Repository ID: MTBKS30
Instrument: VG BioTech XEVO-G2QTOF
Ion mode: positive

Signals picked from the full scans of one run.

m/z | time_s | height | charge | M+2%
624.301 | 214 | 2.9e2 | - | -
85.030 | 214 | 2.7e2 | - | -
640.270 | 215 | 7.8e2 | 1 | -
259.082 | 215 | 7.2e2 | - | -
127.040 | 215 | 4.4e2 | - | -
421.136 | 215 | 4.3e2 | - | -
163.060 | 215 | 3.3e2 | - | -
167.070 | 215 | 3.0e2 | - | -
169.085 | 215 | 2.8e2 | - | -
211.137 | 215 | 1.9e2 | - | -
465.167 | 217 | 3.1e2 | - | -
419.168 | 217 | 2.9e2 | - | -
325.118 | 217 | 2.5e2 | - | -
403.164 | 217 | 2.1e2 | - | -
584.237 | 218 | 6.0e2 | - | -
622.263 | 218 | 5.6e2 | - | -
223.132 | 218 | 4.0e2 | - | -
508.187 | 218 | 2.8e2 | - | -
463.156 | 218 | 2.7e2 | - | -
186.954 | 218 | 1.9e2 | - | -
169.124 | 218 | 1.6e2 | - | -
381.228 | 219 | 7.4e2 | - | -
592.293 | 219 | 5.0e2 | - | -
617.228 | 219 | 3.0e2 | - | -
141.091 | 219 | 2.4e2 | - | -
608.266 | 219 | 2.4e2 | - | -
407.144 | 219 | 2.1e2 | - | -
457.295 | 219 | 1.7e2 | - | -
343.086 | 219 | 1.7e2 | - | -
474.198 | 219 | 1.5e2 | - | -
391.077 | 220 | 8.3e2 | - | -
181.086 | 220 | 7.9e2 | - | -
369.113 | 220 | 3.1e2 | - | -
625.281 | 220 | 2.8e2 | - | -
389.139 | 220 | 1.8e2 | - | -
197.082 | 220 | 1.6e2 | - | -
373.069 | 221 | 6.2e2 | - | -
293.104 | 221 | 5.1e2 | - | -
158.002 | 221 | 3.3e2 | - | -
576.269 | 221 | 3.2e2 | - | -
